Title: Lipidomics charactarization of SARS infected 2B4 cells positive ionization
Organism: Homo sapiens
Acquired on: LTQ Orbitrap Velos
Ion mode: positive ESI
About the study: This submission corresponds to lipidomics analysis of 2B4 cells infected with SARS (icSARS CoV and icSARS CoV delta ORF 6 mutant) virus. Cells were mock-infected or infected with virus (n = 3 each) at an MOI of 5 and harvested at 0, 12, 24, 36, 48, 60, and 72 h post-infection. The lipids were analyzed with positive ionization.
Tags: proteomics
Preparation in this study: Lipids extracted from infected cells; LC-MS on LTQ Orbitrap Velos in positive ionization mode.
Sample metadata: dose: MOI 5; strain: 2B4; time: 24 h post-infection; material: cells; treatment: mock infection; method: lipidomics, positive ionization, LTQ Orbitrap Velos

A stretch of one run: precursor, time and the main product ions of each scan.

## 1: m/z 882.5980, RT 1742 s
233.1307:9 283.1413:18 544.4780:22 572.4467:49 576.0030:10 600.6581:12 605.6774:11 610.4812:10 622.6296:100 623.4815:22 627.6175:18 632.7177:9 640.5304:13 683.7175:16 795.5895:46 804.0672:13 837.0618:10 838.4716:11 846.9725:18 847.8666:9 864.7130:98 865.5527:12

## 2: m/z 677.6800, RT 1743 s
184.0144:14 303.2670:5 321.2895:11 322.2903:4 338.3099:46 339.3347:100 340.2467:60 552.2168:3 566.3007:3 617.4122:7 621.3904:12 622.3469:4 659.5576:5 660.4583:11 661.5238:4

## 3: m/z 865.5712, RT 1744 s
184.0978:4 505.3228:5 509.2940:5 581.3437:5 605.5935:18 654.5980:24 661.3892:3 666.5881:7 680.5601:100 764.6735:7 778.6202:4 805.5629:5 809.5246:5 816.5099:3 819.8264:5 829.8207:6 847.5476:48 848.6605:10 856.7949:4

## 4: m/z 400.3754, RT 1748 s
129.0535:34 270.2859:3 298.3042:100 382.3587:6

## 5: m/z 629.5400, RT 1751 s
267.2595:5 271.2390:8 289.2245:5 341.3074:100 342.3134:37 343.3193:14 345.2766:19 611.5970:4

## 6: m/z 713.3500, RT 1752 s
298.3076:3 577.7445:5 578.4521:34 579.4695:74 650.2760:13 657.4349:14 678.3649:4 683.4817:8 694.8679:5 695.6776:27 696.3797:100

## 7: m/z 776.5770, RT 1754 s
183.9977:51 577.5310:17 591.5474:58 758.5753:100

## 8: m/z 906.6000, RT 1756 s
283.0620:8 314.2930:14 538.3492:7 605.5865:7 621.5976:7 624.5694:7 628.4927:8 632.8277:7 646.5670:26 647.5704:7 662.4322:7 707.5361:9 746.5908:9 764.9397:17 801.7331:7 847.5260:10 870.6370:22 871.8008:10 874.4728:8 888.5803:92 889.5212:37 906.5904:100

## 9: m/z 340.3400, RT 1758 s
241.2228:4 255.2468:3 269.2645:3 283.2751:3 304.3149:54 305.3220:9 321.3992:3 322.3287:100 323.3211:19 340.3358:3

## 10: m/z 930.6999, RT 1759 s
286.9006:19 298.3701:5 398.3365:5 496.4526:6 538.5764:6 605.5562:8 638.4237:5 656.5139:7 659.4622:6 667.7159:7 745.7019:6 766.3818:6 818.4585:6 852.7090:8 870.4890:6 874.5550:12 886.7408:5 894.9017:22 895.6709:7 912.6869:100 913.6439:23 921.6865:6

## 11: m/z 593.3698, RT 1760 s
184.0240:6 219.1637:4 253.2422:6 265.1965:4 267.2686:5 298.2567:24 299.2683:9 314.3110:6 321.1742:6 387.2650:6 459.4565:7 481.2840:7 519.2590:17 536.4702:17 537.3433:100 547.4676:29 557.4791:6 574.5232:10 575.4853:58 576.3665:10 584.8655:18 585.5474:6

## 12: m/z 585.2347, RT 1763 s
211.1876:25 340.0079:14 529.3809:5 566.8611:3 568.1863:100

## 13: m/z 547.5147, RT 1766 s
210.1274:100 227.1660:34 505.3226:4 512.5065:4 529.5491:4 530.4925:81 531.1296:5 547.5189:5

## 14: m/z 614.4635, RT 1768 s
203.1495:6 269.2628:11 270.1845:8 275.0965:22 288.2506:5 327.2621:37 328.2731:27 358.1649:5 397.3671:4 415.2827:6 481.3507:36 502.2940:8 513.4390:9 540.4958:5 557.6177:8 558.3515:34 559.4790:5 579.4271:18 584.4591:8 596.3229:69 597.3867:100 606.0187:5

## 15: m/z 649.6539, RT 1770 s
135.1153:3 184.0719:100 185.0754:10 303.3030:4 312.3235:49 321.3122:5 338.3378:10

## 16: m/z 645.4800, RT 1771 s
132.0513:64 133.0446:25 184.0170:19 233.1047:11 286.1721:7 287.1775:7 341.2752:17 342.3621:9 359.3296:6 360.3493:9 419.3140:5 475.3806:19 571.4910:6 585.3480:11 586.3958:13 589.3682:38 590.3700:7 609.4922:8 626.6595:11 627.4949:100 628.4489:27 636.8182:12

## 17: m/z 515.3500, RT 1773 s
457.3857:14 458.3098:100 459.2415:49

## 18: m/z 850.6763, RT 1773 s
184.0283:4 457.2607:9 513.3279:100 651.5583:63 665.5596:8 749.5047:4 832.5979:32 833.6096:4

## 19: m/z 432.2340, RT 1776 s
299.3419:6 311.2447:11 312.2491:37 313.2164:6 320.7621:10 322.9604:7 344.0986:7 361.1142:5 363.1681:7 375.1764:21 376.1807:40 377.2075:25 386.3547:4 397.2390:6 413.3470:15 414.2742:36 415.2078:100

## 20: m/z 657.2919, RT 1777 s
317.2203:4 341.2636:6 342.2339:5 369.3063:5 370.3136:7 371.2602:5 372.2676:7 373.2596:11 513.3470:3 583.5466:3 600.4298:3 601.4677:5 622.2258:100 638.5026:5 639.6334:19 640.2722:67 640.9122:3

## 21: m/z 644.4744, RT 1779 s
132.0546:100 145.0738:5 184.1226:5 191.1170:7 267.2703:6 285.1588:10 286.1829:5 303.2438:5 341.3120:20 355.3076:16 356.3205:7 359.3501:26 360.3134:10 585.4459:13 588.4624:9 589.3961:7 608.7574:5 609.5662:8 625.6271:6 626.5350:44 627.4078:30 636.0048:6

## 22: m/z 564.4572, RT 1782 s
265.1295:8 270.2701:100 316.3174:8 332.2969:6 423.4089:4 508.4328:27 546.4621:30

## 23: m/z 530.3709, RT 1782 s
191.0806:15 206.1025:29 210.1285:3 269.0783:6 324.1657:9 325.1603:20 389.2527:13 460.3573:7 473.2967:61 474.2945:100 475.2817:3 512.4577:17 513.4333:7

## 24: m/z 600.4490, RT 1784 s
203.1501:3 269.2924:7 270.1732:7 313.2531:100 314.2563:61 341.0074:4 343.3237:3 513.3653:14 544.4078:13 565.4338:3 572.5522:3 581.7477:5 582.4692:26 583.5627:10

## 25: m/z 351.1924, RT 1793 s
225.0661:8 239.0651:6 281.1381:30 295.1234:100 333.2212:26 335.2125:4

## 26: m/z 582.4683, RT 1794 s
298.2801:66 299.2173:4 316.3083:55 342.3054:3 354.2883:4 372.3138:100 373.3077:65 456.3360:5 526.2748:10 564.4941:61 565.4699:6

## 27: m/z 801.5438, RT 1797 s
184.0445:11 203.1002:6 219.1704:100 581.4718:3 616.5188:4 728.3779:10 782.6580:5 783.6734:17 784.5347:33

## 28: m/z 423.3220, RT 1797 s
311.2562:4 339.2451:5 353.2625:4 367.2783:100 395.2968:9 405.3267:36 406.3966:7 408.3509:8

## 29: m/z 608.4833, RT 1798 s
298.3008:100 299.3034:10 337.1724:6 552.3760:6 590.5229:26 591.4787:7

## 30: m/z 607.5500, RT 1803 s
135.0733:8 151.0575:7 247.1846:16 248.2038:16 249.2072:8 250.1727:6 265.2158:74 266.2122:79 267.2337:46 268.2275:31 298.2720:100 321.2319:15 322.2565:20 323.2453:10 341.2913:8 342.2986:10 532.5476:20 533.5298:11 547.5594:8 551.3583:60 589.4782:21 590.5041:29

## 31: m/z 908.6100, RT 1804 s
282.9307:18 284.0740:4 287.1235:4 591.5327:4 626.6422:8 628.6059:11 638.4926:3 647.5872:29 648.5202:100 649.8284:4 650.5465:30 741.9178:4 748.5482:4 761.4770:5 768.6608:4 810.8147:3 848.7167:7 873.6280:9 879.6382:12 890.7266:26 891.7742:18 904.2298:4

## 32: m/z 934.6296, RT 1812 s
282.9956:5 527.4174:5 639.5497:4 673.9617:10 674.5813:27 675.4205:5 693.3539:30 731.4827:24 749.3923:100 787.6012:16 804.9479:4 805.6041:18 843.6022:5 860.8015:3 861.6970:7 899.6572:17 916.6215:11 934.6254:14

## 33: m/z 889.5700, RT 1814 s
283.0415:16 283.9915:6 345.3392:3 505.3239:44 605.4218:5 607.6060:12 623.4998:3 627.5911:15 628.5842:24 629.5894:100 704.7164:3 833.4879:3 871.7034:30 872.5352:8

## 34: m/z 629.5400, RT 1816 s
203.1612:4 267.2305:4 269.1995:4 270.2210:4 271.2217:8 289.2204:6 341.3043:100 342.2930:56 343.3079:17 345.2660:19 555.5414:3 573.4357:4 611.5013:4

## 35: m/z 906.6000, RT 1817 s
184.0051:8 283.1449:7 341.2164:6 521.2661:7 522.4122:6 605.5507:6 610.4611:10 628.5601:5 646.5338:38 721.6501:10 759.4640:6 765.6421:7 846.7097:8 850.5288:7 862.6042:7 870.8190:7 871.7239:8 877.7463:10 888.6450:100 889.6721:28 895.3060:9 897.8423:10

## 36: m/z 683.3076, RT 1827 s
309.2285:8 319.3030:5 320.2567:5 343.3239:7 364.2195:22 365.2715:16 397.4070:6 399.2974:16 502.5979:5 513.3997:6 548.4345:19 549.4944:55 594.9764:6 609.4731:7 623.6703:5 624.4531:62 627.3215:59 647.4561:7 648.4227:7 665.5646:66 666.3293:100 674.3524:5

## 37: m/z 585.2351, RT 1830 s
211.1422:24 297.1482:3 298.2560:5 339.9305:15 529.3183:9 566.5195:10 567.5914:22 568.1995:100

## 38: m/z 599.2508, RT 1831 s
225.1572:30 269.1908:3 313.2476:37 339.9616:17 543.3398:7 580.6851:4 582.1450:100

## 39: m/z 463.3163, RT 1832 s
351.1925:100 407.2552:23

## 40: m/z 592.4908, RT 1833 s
265.1885:4 298.2676:100 299.2203:7 321.1687:21 536.3516:3 574.5265:43 575.4767:7

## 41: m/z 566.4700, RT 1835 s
270.2667:6 271.2716:8 272.2784:5 295.1764:12 298.3003:75 316.3229:17 356.2291:5 440.3643:4 510.3833:8 528.3730:6 530.3380:9 548.5078:100 549.5220:8

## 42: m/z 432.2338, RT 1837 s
299.2827:4 305.1863:7 306.1602:4 311.2388:9 312.2612:23 313.3572:5 318.8680:4 320.8906:17 322.8798:15 344.1028:5 361.3509:3 363.2007:3 375.2115:11 376.3020:12 386.3356:3 396.3363:6 397.2597:6 413.3346:12 414.2675:25 415.2012:100

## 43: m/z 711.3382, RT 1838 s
184.0042:5 597.3898:9 637.3926:11 655.3830:19 694.2932:100

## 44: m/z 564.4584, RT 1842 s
265.1091:8 270.2368:75 316.2715:9 321.1631:3 332.2628:3 508.4076:47 528.3481:10 546.4572:19 547.3777:2 564.4642:100

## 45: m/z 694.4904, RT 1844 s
184.0720:100 185.0755:9 186.0763:4 199.1676:4 495.2596:12 551.3224:15 607.3843:4

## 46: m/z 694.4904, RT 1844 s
183.9839:16 185.0283:4 319.2864:8 337.2874:29 355.3443:5 514.5067:7 582.4178:4 607.4015:100 638.4291:30 676.6230:21 677.5327:6

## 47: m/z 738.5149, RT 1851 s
132.1371:52 184.0718:100 185.0752:10 186.0754:5 218.1013:14

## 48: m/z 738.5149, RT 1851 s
184.0109:81 185.0428:13 186.0262:5 218.0386:22 263.2606:9 265.2146:4 364.2314:39 375.2219:93 378.2156:15 475.4847:9 486.3884:5 553.4969:5 597.5606:48 602.6735:5 603.6212:6 682.4688:11 695.6298:5 702.6100:6 703.6681:12 720.5098:100 721.4366:28 729.5704:7

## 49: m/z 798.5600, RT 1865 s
184.0586:10 459.2969:6 460.2817:5 496.3973:7 599.5530:5 613.6019:16 780.6319:100 781.6260:4

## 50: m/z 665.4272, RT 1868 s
443.3083:12 499.3771:9 553.3672:5 591.4181:11 609.4006:71 647.4800:100 648.2238:4

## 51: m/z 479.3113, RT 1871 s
349.1753:4 367.1055:28 367.1870:100 423.1685:26 423.2531:4 479.3126:29

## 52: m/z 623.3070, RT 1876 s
267.2099:55 321.9588:26 511.2808:9 567.3231:88 567.9429:5 606.2054:100

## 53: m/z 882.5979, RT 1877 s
184.1334:11 283.0157:25 286.9824:8 600.5282:16 605.6725:6 621.4411:15 622.5292:100 623.5844:13 624.5696:7 683.6949:12 724.4440:6 779.6205:5 781.5458:6 795.5787:30 796.5850:6 822.6949:5 823.6632:10 846.6855:6 847.4067:8 848.3835:6 864.6548:73 865.6190:24

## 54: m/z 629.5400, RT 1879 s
203.1479:3 267.2420:5 269.2285:3 270.2080:4 271.2278:8 289.2402:6 341.2991:100 342.2943:53 343.3096:20 345.2678:21 611.6288:4

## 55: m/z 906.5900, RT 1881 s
283.0971:11 521.3477:7 522.3199:5 611.8995:5 645.5869:16 646.6566:57 664.5986:6 707.7696:6 721.7213:11 805.5504:8 815.3362:10 832.6792:7 834.2296:5 846.6184:5 850.7042:10 864.9525:6 871.7281:8 874.7720:7 877.9403:8 888.7715:100 889.8513:5 901.4158:11

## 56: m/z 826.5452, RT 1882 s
102.0542:4 184.0719:100 185.0757:4 222.0120:15 341.3020:14 605.5441:6 627.5286:10

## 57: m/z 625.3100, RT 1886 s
267.1813:35 268.1986:12 269.2845:16 321.9627:8 322.9636:6 323.9445:16 339.2610:23 341.2715:13 568.3647:16 569.3088:24 606.6778:5 607.6276:26 608.2704:100

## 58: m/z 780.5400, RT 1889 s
184.0068:100 184.9942:21 186.0153:7 420.3004:6 593.4616:4 621.5610:4 622.4982:4 639.5425:12 650.5333:3 762.5951:20 763.5286:4

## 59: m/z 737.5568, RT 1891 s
183.9930:100 184.9709:15 263.2670:11 496.4183:7 497.3938:14 552.6254:4 578.4413:4 596.5848:8 639.4429:9 681.4187:10 702.0282:5 719.4997:33 720.4914:15

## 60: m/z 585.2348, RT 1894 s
211.1475:22 340.0799:19 341.3336:9 473.2716:8 528.5335:4 529.3607:100 566.5666:5 568.1224:100

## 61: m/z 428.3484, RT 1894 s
243.0193:19 270.2302:3 288.2690:19 298.9928:100 311.2996:4 318.9181:3 341.0134:7 355.2125:97 372.3298:4 409.7949:6 411.2808:24

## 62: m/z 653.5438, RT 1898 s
144.9921:5 159.0136:5 171.0469:8 173.1287:6 185.0136:7 199.0789:7 201.0681:7 213.0822:7 267.2301:10 295.1976:7 313.1930:7 341.2466:38 342.2481:9 367.2722:12 369.2310:24 533.3146:11 541.3835:7 597.3270:100 598.3173:28 635.3747:35 636.3983:11 653.5365:60

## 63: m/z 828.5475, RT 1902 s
183.9875:65 627.5515:5 628.6072:11 629.5891:100 643.5957:22 726.5197:4 809.6137:4 810.6387:26 828.5593:3
